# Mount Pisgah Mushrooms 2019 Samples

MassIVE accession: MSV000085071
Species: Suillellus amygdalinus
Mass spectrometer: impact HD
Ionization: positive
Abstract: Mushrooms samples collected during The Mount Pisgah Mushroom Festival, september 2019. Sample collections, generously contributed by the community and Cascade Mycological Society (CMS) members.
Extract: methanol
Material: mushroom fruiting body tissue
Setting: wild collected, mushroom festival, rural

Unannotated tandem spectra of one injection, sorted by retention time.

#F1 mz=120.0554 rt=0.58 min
65.0048;5|77.0084;47|78.0115;8|91.0256;36|92.0245;8|95.0203;24|96.0213;4|102.0214;11|103.0271;100|104.0306;14|105.0181;24|118.0413;8|120.0569;6

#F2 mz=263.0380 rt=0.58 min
84.0151;3|120.0552;6|125.9758;3|136.0384;10|155.9896;5|159.9671;51|160.9696;3|161.9639;4|187.9642;100|188.9668;7|189.9624;8|212.9980;14|217.9769;21|231.0097;30

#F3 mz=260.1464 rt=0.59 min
83.0308;15|84.0147;41|86.0670;30|132.0778;18|136.0381;22|159.9669;56|187.9644;100|196.1262;10|197.1106;19|208.0252;10|212.9965;11|217.9768;22|231.0098;24|242.1347;20

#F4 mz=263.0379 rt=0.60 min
84.0152;8|86.0672;5|125.9758;4|132.0778;4|155.9889;6|159.9671;50|160.9695;4|161.9634;4|187.9642;100|188.9682;6|189.9611;7|212.9982;14|217.9769;20|231.0095;29

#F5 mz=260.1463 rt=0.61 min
83.0307;20|84.0148;71|86.0671;54|129.0416;8|132.0776;33|138.0134;8|159.9668;59|187.9643;100|196.1254;12|197.1100;31|212.9972;14|217.9765;22|231.0098;29|242.1354;27

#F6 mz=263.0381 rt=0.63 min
84.0150;18|86.0672;11|125.9761;4|132.0779;5|155.9895;6|159.9670;51|161.9634;4|187.9644;100|188.9669;6|189.9617;7|197.1099;5|212.9980;13|217.9771;21|231.0098;32

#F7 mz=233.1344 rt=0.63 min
74.0291;17|84.9989;82|86.0026;7|86.0669;22|120.0556;17|144.0790;10|159.9670;87|161.9627;9|173.0596;7|187.9642;100|188.9664;10|189.9621;19|212.9998;8|231.0099;26

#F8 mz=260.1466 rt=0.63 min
83.0304;17|84.0149;60|86.0674;44|102.0283;5|132.0774;29|138.0143;6|159.9668;57|187.9642;100|196.1260;8|197.1095;22|212.9976;13|217.9768;18|231.0097;26|242.1344;17

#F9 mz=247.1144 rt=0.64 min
85.0100;11|86.0670;52|87.0266;9|88.0107;12|97.9959;10|109.9971;61|113.0811;53|124.0149;16|132.0777;9|141.0785;100|142.0828;9|156.0807;10|166.0653;46|187.0880;12

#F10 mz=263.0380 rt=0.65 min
84.0151;9|86.0669;6|125.9761;4|132.0782;3|155.9897;5|159.9671;52|161.9630;5|187.9643;100|188.9667;6|189.9607;8|212.9975;13|217.9771;20|231.0097;32|232.0122;3

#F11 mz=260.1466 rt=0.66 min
83.0307;11|84.0149;45|86.0670;25|132.0782;20|155.9894;5|159.9670;55|187.9642;100|189.9796;5|196.1266;7|197.1101;15|212.9979;13|217.9772;20|231.0094;29|242.1346;14

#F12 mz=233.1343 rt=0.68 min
74.0291;10|84.9989;49|86.0672;35|120.0556;10|144.0790;5|155.9902;6|159.9670;84|160.9700;6|161.9628;9|187.9643;100|188.9670;10|189.9618;13|212.9969;10|231.0097;26

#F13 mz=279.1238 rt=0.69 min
72.0499;9|74.0294;6|84.0149;4|86.0679;6|91.0257;20|113.0813;24|116.0444;8|119.0234;20|136.0519;100|141.0791;43|152.0843;8|165.0324;6|169.1129;37|215.1220;35

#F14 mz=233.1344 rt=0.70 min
74.0291;20|84.9989;81|86.0671;61|120.0552;15|132.0778;7|144.0785;7|159.9669;85|160.9684;7|161.9627;9|187.9641;100|188.9660;9|189.9606;13|212.9972;9|231.0098;25

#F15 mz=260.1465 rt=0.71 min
83.0312;11|84.0148;53|86.0670;39|102.0266;8|132.0780;27|136.0378;7|159.9670;63|187.9644;100|196.1267;6|197.1098;18|212.9978;14|217.9772;18|231.0096;29|242.1350;10

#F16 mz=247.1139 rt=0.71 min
70.0332;9|86.0669;100|88.0109;33|97.9954;18|109.9976;48|113.0816;51|116.0446;9|124.0134;10|132.0773;35|141.0789;82|156.0792;16|166.0654;34|187.0900;10|201.1051;10

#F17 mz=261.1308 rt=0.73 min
84.0148;82|86.0673;45|102.0277;17|132.0781;33|136.0381;11|137.0219;8|155.9892;9|158.0969;5|159.9670;67|187.9645;100|197.1100;26|212.9979;12|217.9780;20|231.0097;28

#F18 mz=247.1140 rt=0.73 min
86.0669;100|88.0101;36|97.9961;10|105.0059;13|109.9975;55|113.0810;53|116.0466;9|124.0131;17|132.0774;29|141.0793;94|142.0813;9|156.0791;24|166.0646;44|201.1041;28

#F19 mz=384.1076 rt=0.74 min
120.0553;2|136.0383;12|162.0563;20|163.0603;2|188.0376;12|192.0328;12|206.0495;10|216.0354;1|234.0463;14|235.0490;2|252.0581;100|253.0613;11|301.1067;2|384.1055;4

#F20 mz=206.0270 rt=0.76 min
104.0227;1|105.0065;19|106.0095;1|132.0201;20|133.0043;3|133.0229;1|160.0179;55|161.0211;4|178.0299;100|179.0334;7|206.0271;2

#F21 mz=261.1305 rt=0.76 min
84.0147;100|86.0670;56|102.0274;21|132.0775;43|136.0394;4|137.0226;10|141.0419;4|155.9886;4|159.9673;13|187.9646;22|197.1098;40|217.9791;5|231.0090;5|243.1190;4

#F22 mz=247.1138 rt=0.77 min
84.0510;9|86.0672;100|88.0110;15|97.9948;14|105.0066;14|109.9977;46|113.0811;52|116.0462;9|128.0831;12|132.0773;37|141.0788;94|156.0807;15|166.0657;19|201.1057;20

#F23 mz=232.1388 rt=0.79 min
69.0383;2|74.0287;2|84.0518;2|84.9991;100|86.0025;4|86.0672;33|87.0702;4|98.9481;2|129.0553;2|144.0791;12|159.9663;1|173.0607;8|187.9644;3|232.1377;7

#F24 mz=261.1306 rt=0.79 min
84.0149;100|85.0166;5|86.0669;57|102.0279;21|116.0442;10|129.0405;5|132.0778;48|137.0218;8|141.0410;4|152.0840;4|159.9673;11|187.9645;14|197.1099;41|243.1185;5

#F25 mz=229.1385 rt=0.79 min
69.0383;7|70.0339;33|72.0494;11|84.0139;4|84.0530;4|84.9990;59|86.0673;100|110.0445;6|116.0447;24|144.0806;3|159.9683;4|173.0606;5|187.9660;5|227.0698;4

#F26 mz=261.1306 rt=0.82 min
84.0150;100|86.0667;73|102.0268;33|116.0444;14|120.0541;10|129.0444;10|129.0786;9|132.0775;30|137.0216;16|139.0152;10|159.9661;19|187.9636;39|197.1101;39|231.0090;12

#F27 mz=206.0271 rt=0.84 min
104.0221;1|105.0065;22|106.0102;1|132.0203;21|133.0043;3|133.0219;1|160.0178;57|161.0215;4|178.0300;100|179.0334;7|206.0266;2

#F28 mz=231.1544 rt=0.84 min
69.0382;7|70.0336;19|72.0497;22|84.9990;30|86.0036;3|86.0671;100|87.0710;5|116.0445;19|132.0755;2|173.0577;2|183.0719;8|184.0792;2|186.9821;3|229.0807;2

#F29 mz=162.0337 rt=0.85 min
79.0234;3|105.0066;18|106.0103;3|106.0389;19|107.0229;4|116.0237;5|117.0311;9|120.0187;3|132.0211;6|133.0283;34|134.0360;76|135.0390;7|144.0221;3|162.0335;100

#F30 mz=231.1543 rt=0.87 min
69.0384;6|70.0339;39|72.0497;24|84.9993;10|86.0673;100|87.0707;3|116.0449;32|118.0592;2|132.0781;3|156.0514;2|183.0736;5|186.9823;2|211.0678;4|229.0828;3

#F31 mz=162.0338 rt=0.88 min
77.0089;3|79.0238;5|105.0069;16|106.0379;16|107.0225;3|116.0239;6|117.0312;9|120.0200;3|132.0200;6|133.0287;28|134.0359;67|135.0391;5|144.0229;4|162.0340;100

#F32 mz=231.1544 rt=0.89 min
69.0393;5|70.0335;53|71.0364;4|72.0496;32|84.0509;3|84.9992;5|86.0671;100|87.0703;4|116.0450;47|117.0484;3|118.0598;3|183.0714;5|211.0709;5|229.0808;4

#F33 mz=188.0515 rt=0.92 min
91.0253;20|115.0283;38|116.0282;4|117.0317;13|118.0396;100|119.0420;6|132.0198;4|142.0415;26|143.0496;62|144.0567;28|146.0375;38|147.0409;4|155.0386;5|170.0395;10

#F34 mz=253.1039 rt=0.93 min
84.0514;7|86.0674;5|103.0278;6|105.0437;9|120.0550;100|121.0043;16|121.0591;10|129.0776;5|163.0602;5|166.0673;14|167.0436;26|195.0930;6|209.0040;6|251.1226;6

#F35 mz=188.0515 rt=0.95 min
91.0253;17|105.0081;3|115.0285;36|116.0334;7|117.0321;15|118.0395;100|119.0430;6|142.0420;22|143.0497;71|144.0570;24|146.0371;34|147.0392;3|155.0389;4|170.0392;9

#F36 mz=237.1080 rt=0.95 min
79.0255;2|84.0517;2|103.0271;8|105.0436;4|107.0222;2|117.0312;3|120.0557;100|121.0593;7|130.0399;4|131.0245;6|132.0570;16|149.0381;3|166.0659;13|192.0818;5

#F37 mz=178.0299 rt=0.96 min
77.0076;3|82.0409;2|104.0217;3|105.0067;42|106.0129;4|108.0175;4|132.0210;47|133.0060;3|136.0148;13|137.0203;2|150.0325;3|160.0179;35|161.0231;3|178.0302;100

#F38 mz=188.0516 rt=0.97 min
91.0257;21|115.0280;39|116.0335;9|117.0329;17|118.0397;100|119.0442;6|132.0210;3|142.0428;20|143.0500;66|144.0570;23|146.0376;27|147.0404;4|155.0394;4|170.0396;7

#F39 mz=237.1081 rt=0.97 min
93.0411;2|103.0273;5|105.0421;6|107.0224;3|117.0330;2|120.0554;100|121.0590;8|130.0407;3|131.0248;4|132.0565;14|135.0576;2|149.0367;2|166.0657;11|192.0820;5

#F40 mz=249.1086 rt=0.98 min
70.0337;4|118.0401;5|130.0405;6|144.0584;4|157.0537;6|158.0744;9|168.0604;15|169.0640;4|185.0878;100|186.0908;8|203.1008;6|204.0846;7|231.0968;25|249.1079;31

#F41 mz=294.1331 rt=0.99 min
83.0306;6|84.0147;21|86.0669;9|120.0554;100|121.0587;9|136.0522;6|149.0374;5|149.0850;17|166.0661;26|186.0723;8|195.0945;6|231.0966;10|276.1205;6|292.1527;15

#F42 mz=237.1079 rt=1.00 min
84.0510;2|103.0271;8|105.0425;4|107.0212;2|117.0318;2|120.0555;100|121.0581;5|130.0406;2|131.0266;4|132.0562;12|135.0558;2|149.0365;3|166.0649;12|192.0820;3

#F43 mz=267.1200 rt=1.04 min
74.0287;18|105.0067;4|106.0378;11|107.0238;5|120.0551;100|121.0583;7|136.0393;14|160.0175;10|160.0910;11|161.0928;5|166.0657;18|178.0309;10|202.1146;18|206.0252;6

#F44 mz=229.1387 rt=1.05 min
69.0399;2|70.0339;27|71.0351;1|72.0485;3|84.0132;2|86.0671;59|116.0450;100|117.0487;4|118.0445;1|156.0520;1|167.0320;2|187.9619;2|198.9785;3|227.0118;2

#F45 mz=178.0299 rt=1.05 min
81.0391;3|84.0513;2|104.0260;3|105.0070;30|106.0092;2|108.0162;2|132.0200;34|133.0040;2|133.0237;1|136.0161;13|150.0343;2|160.0180;35|161.0217;2|178.0295;100

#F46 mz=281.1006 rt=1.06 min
88.0097;8|91.0261;13|103.0267;10|120.0554;100|121.0588;6|130.0409;13|131.0263;4|147.0703;4|157.0422;4|166.0656;13|172.0546;6|175.0666;17|182.0418;4|200.0511;14

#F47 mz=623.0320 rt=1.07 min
206.0278;5|289.9321;5|331.9423;8|351.9496;6|393.9642;19|413.9718;11|415.9662;12|455.9823;16|475.9886;17|477.9854;29|540.0048;82|541.0053;11|558.0145;25|623.0316;100

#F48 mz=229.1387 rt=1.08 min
69.0400;2|70.0341;23|71.0381;1|72.0510;2|86.0668;44|87.0705;2|91.0250;1|93.0402;1|116.0446;100|117.0471;2|130.0621;1|138.0670;1|152.0844;1|187.9651;2

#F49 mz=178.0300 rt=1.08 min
80.0213;1|97.0368;3|105.0065;36|106.0106;2|108.0193;2|132.0203;34|133.0057;3|133.0233;3|136.0146;12|149.0281;1|150.0322;4|160.0180;42|161.0214;3|178.0295;100

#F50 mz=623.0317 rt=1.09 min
289.9318;4|331.9439;8|351.9508;6|393.9641;16|413.9706;9|415.9656;10|455.9839;15|457.9796;4|475.9893;15|477.9851;29|540.0038;78|541.0078;7|558.0167;26|623.0321;100

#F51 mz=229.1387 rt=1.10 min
70.0334;38|71.0385;2|72.0490;25|84.0154;2|84.0538;2|86.0673;44|87.0709;3|116.0448;100|117.0448;2|139.0208;1|140.9980;1|159.9653;1|167.0170;2|187.9616;3

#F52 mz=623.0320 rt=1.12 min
269.9250;5|331.9449;8|351.9502;8|393.9635;19|413.9707;12|415.9667;10|455.9826;16|457.9794;5|475.9899;18|477.9859;37|540.0041;90|541.0084;8|558.0149;29|623.0313;100

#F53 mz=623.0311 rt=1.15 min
289.9309;6|331.9436;8|351.9492;6|393.9631;14|413.9696;9|415.9660;13|455.9824;15|457.9761;5|475.9896;15|477.9850;30|540.0044;82|541.0065;10|558.0151;27|623.0318;100

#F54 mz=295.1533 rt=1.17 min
84.0144;9|86.0670;15|102.0275;2|119.0099;3|120.0553;39|121.0586;2|136.0382;100|137.0370;2|149.0371;2|165.0334;5|166.0654;13|167.0703;1|186.0735;2|231.0961;4

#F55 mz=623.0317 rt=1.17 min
289.9304;4|331.9424;10|351.9511;5|393.9631;18|413.9715;11|415.9665;12|455.9832;16|457.9798;4|475.9894;20|477.9853;30|540.0042;78|541.0049;8|558.0147;29|623.0309;100

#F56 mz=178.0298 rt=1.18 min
77.0095;2|97.0368;3|105.0063;29|105.0419;2|108.0172;3|120.0573;2|132.0201;33|133.0065;3|133.0230;2|136.0153;5|150.0350;2|160.0172;35|161.0221;5|178.0301;100

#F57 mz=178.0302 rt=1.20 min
77.0072;2|105.0064;40|106.0085;2|108.0178;3|120.0526;2|132.0198;29|133.0005;2|133.0213;3|134.0358;2|136.0154;15|136.0885;2|150.0319;2|160.0182;36|178.0302;100

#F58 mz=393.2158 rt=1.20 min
164.0858;35|178.0322;15|190.0310;10|194.0992;12|196.1145;12|206.0269;40|212.1103;23|230.1220;100|231.1285;12|307.1528;25|309.1692;56|310.1731;10|355.1766;17|357.1913;17

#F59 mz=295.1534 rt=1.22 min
84.0158;8|86.0671;40|105.0076;7|119.0080;7|120.0559;58|123.0229;5|136.0385;100|140.9989;5|165.0339;16|166.0652;19|182.0613;7|223.9653;7|231.0963;7|262.0728;5

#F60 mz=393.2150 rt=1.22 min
86.0670;9|116.0445;9|164.0860;32|178.0288;18|190.0321;9|196.1139;9|206.0272;32|212.1119;22|230.1225;100|231.1541;9|307.1539;25|309.1693;62|310.1730;13|355.1773;20

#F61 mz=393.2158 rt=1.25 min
116.0445;10|150.0683;11|164.0856;36|196.1149;11|206.0270;19|212.1097;19|216.1065;10|230.1228;100|307.1533;28|309.1692;56|310.1731;10|339.1850;11|355.1784;18|357.1930;15

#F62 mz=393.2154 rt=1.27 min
86.0665;12|150.0684;16|164.0853;22|182.0975;11|198.0941;15|212.1119;25|216.1054;39|230.1229;100|231.1256;11|307.1529;29|309.1689;55|339.1833;13|355.1772;18|357.1914;17

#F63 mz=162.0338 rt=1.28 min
77.0097;5|89.0096;25|90.0077;5|94.0392;6|103.0270;8|105.0060;7|116.0242;53|117.0299;10|120.0216;7|144.0204;40|144.0598;8|145.0237;6|162.0339;100

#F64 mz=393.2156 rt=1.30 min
150.0685;50|164.0862;23|180.0819;16|182.0972;24|198.0947;40|212.1100;22|216.1061;87|230.1224;100|231.1557;13|307.1530;37|309.1696;100|339.1808;26|355.1772;22|357.1912;31

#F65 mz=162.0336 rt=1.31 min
89.0093;14|105.0068;13|105.0431;3|115.0262;5|116.0250;45|117.0283;8|118.0341;6|120.0183;4|134.0364;4|143.0514;5|144.0218;36|144.0572;12|145.0245;6|162.0330;100

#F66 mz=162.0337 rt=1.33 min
89.0093;19|92.0227;4|103.0283;4|105.0056;6|115.0271;7|116.0237;41|117.0310;5|120.0189;8|143.0484;10|144.0206;34|144.0592;19|145.0251;7|145.0471;4|162.0342;100

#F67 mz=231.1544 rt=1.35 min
70.0336;4|72.0498;100|73.0533;3|84.0504;2|86.0670;25|98.9466;1|116.0449;19|132.0773;4|139.0091;3|144.0241;2|159.9687;2|164.9963;2|199.0142;2|229.0822;1

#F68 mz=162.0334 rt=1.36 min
65.0090;3|89.0087;20|105.0066;4|115.0287;6|116.0240;55|117.0268;8|120.0193;5|129.0176;5|134.0352;7|143.0509;3|144.0216;31|144.0571;18|145.0248;6|162.0334;100

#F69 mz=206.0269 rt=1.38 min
104.0205;2|105.0067;17|118.0393;4|120.0558;2|132.0201;23|145.0561;3|148.0605;2|160.0179;53|161.0210;4|178.0300;100|179.0327;7|187.1020;3|187.9827;2|206.0260;2

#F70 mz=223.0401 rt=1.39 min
72.0127;5|73.9759;4|84.0500;4|86.0661;7|103.9888;26|110.0469;5|118.0066;100|119.0088;5|120.0013;8|120.0548;13|135.9654;5|162.1048;7|164.0831;5|190.1036;4

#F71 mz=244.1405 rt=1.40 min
83.0196;13|84.0527;9|84.9989;100|86.0671;8|129.0782;16|144.0817;8|146.0373;5|175.0993;6|185.0610;29|187.0552;8|199.0667;8|215.0883;9|228.0598;9|244.1391;11

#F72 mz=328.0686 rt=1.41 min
110.0449;10|155.0046;10|156.0545;3|179.0430;5|184.9657;4|207.0416;11|212.9984;100|214.0006;9|214.9950;9|215.0147;13|282.0593;9|282.1681;10|310.0541;6|328.0669;58

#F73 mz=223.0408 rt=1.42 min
91.0250;5|103.0276;8|103.9883;32|105.0427;7|110.0278;5|112.0632;11|118.0065;100|118.0369;8|120.0554;13|121.0403;12|132.0200;6|137.0374;5|145.0050;7|179.0435;6

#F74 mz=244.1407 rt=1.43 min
83.0195;21|84.0516;23|84.9993;100|86.0298;7|110.0448;15|129.0773;22|144.0808;15|185.0615;20|186.0458;6|187.0558;21|199.0683;20|215.0884;8|225.0800;7|227.0687;8

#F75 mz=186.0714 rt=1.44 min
89.0085;8|91.0265;6|100.0474;6|115.0281;10|116.0242;29|141.0467;25|143.0487;6|144.0209;54|153.0356;80|162.0339;83|167.0542;9|168.0602;22|169.9715;8|186.0717;100

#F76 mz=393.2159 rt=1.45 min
150.0688;74|164.0853;14|180.0829;19|182.0980;17|198.0938;29|210.0950;16|212.1109;14|216.1060;92|230.1230;44|231.1543;15|309.1699;100|310.1721;14|339.1808;23|357.1922;25

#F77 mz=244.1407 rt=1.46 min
83.0196;20|84.0506;12|84.9986;100|86.0662;7|101.0315;7|129.0767;16|138.1052;6|144.0798;12|154.0097;8|185.0632;14|187.0541;13|199.0666;19|215.0889;8|228.0610;9

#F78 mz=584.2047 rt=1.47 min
118.0069;11|147.0363;30|177.0115;11|212.9967;14|231.0267;36|240.9956;30|296.0587;12|325.0898;100|326.0902;15|421.0685;14|437.1446;21|454.1377;19|566.1942;19|584.2057;11

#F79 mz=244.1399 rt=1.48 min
83.0186;19|84.0510;11|84.9989;100|86.0679;5|91.0251;6|98.0324;6|101.0324;14|129.0783;5|185.0630;13|187.0572;17|199.0688;16|215.0892;7|228.0618;10|229.0707;5

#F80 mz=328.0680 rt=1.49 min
84.0529;3|155.0050;7|156.9655;3|179.0456;5|184.9658;5|207.0402;10|212.0447;3|212.9975;100|214.0005;12|214.9951;9|282.0608;9|282.1682;4|310.0554;7|328.0671;61

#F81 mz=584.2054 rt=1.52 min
147.0366;32|149.0522;20|169.0760;11|177.0130;15|231.0261;32|240.9964;11|254.0480;13|325.0889;100|326.0894;20|379.1008;15|437.1444;11|454.1360;26|566.1940;11|581.2821;10

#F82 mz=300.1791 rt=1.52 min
86.0672;34|105.0073;20|110.0450;13|116.0449;14|119.9858;16|124.0491;9|129.0786;30|141.0782;31|142.0618;18|158.0945;12|212.0857;9|212.9996;23|225.9837;15|229.1380;100

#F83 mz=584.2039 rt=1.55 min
147.0365;39|149.0518;14|177.0134;13|181.0271;10|208.9855;10|231.0260;22|252.9923;30|325.0900;100|326.0906;15|327.0850;14|354.1897;10|379.1015;10|437.1483;16|454.1366;26

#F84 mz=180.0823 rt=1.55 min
84.0508;18|91.0263;5|103.0270;42|105.0416;4|106.0405;3|120.0557;100|121.0400;5|121.0590;11|122.0457;2|162.0732;4|178.0301;4

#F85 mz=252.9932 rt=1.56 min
84.0525;11|86.0664;7|93.0410;7|110.0439;13|120.0562;8|129.0770;8|146.0768;7|147.0688;6|188.0904;7|195.0406;17|206.0083;21|209.0536;8|211.0698;6|252.9924;100

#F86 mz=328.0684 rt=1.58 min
110.0456;6|155.0048;5|156.9675;3|179.0423;3|184.9657;6|207.0423;9|212.0451;4|212.9977;100|214.0004;9|214.9952;9|282.0602;10|282.1687;6|310.0555;4|328.0674;43

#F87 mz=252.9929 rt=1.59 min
84.0515;16|86.0669;8|110.0447;11|129.0765;10|146.0723;13|156.0581;6|166.0374;6|182.9842;5|195.0403;8|206.0094;41|207.0136;9|209.0517;7|221.0347;18|252.9938;100

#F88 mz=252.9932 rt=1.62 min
84.0524;9|93.0150;4|110.0439;16|120.0539;8|129.0771;5|136.0516;6|146.0738;6|147.0877;6|155.0399;5|206.0105;76|207.0121;14|208.0101;5|221.0333;21|252.9932;100

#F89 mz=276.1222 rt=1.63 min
105.0055;14|110.0437;8|118.0402;14|130.0441;6|132.0573;6|142.1000;12|144.0567;8|146.0366;47|147.0399;10|159.0693;16|160.0549;6|170.0397;9|188.0511;100|189.0557;13

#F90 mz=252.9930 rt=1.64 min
72.0496;4|84.0509;9|86.0684;8|110.0450;19|120.0555;12|121.0395;4|124.0135;4|135.0561;5|146.0735;4|206.0095;92|207.0137;15|221.0325;24|227.1006;6|252.9930;100

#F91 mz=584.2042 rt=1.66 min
147.0357;33|149.0524;12|215.0134;13|231.0264;28|240.9939;28|242.0026;28|252.9924;30|325.0891;100|326.0920;12|354.0449;13|403.0565;32|437.1463;14|454.1364;19|566.1912;13
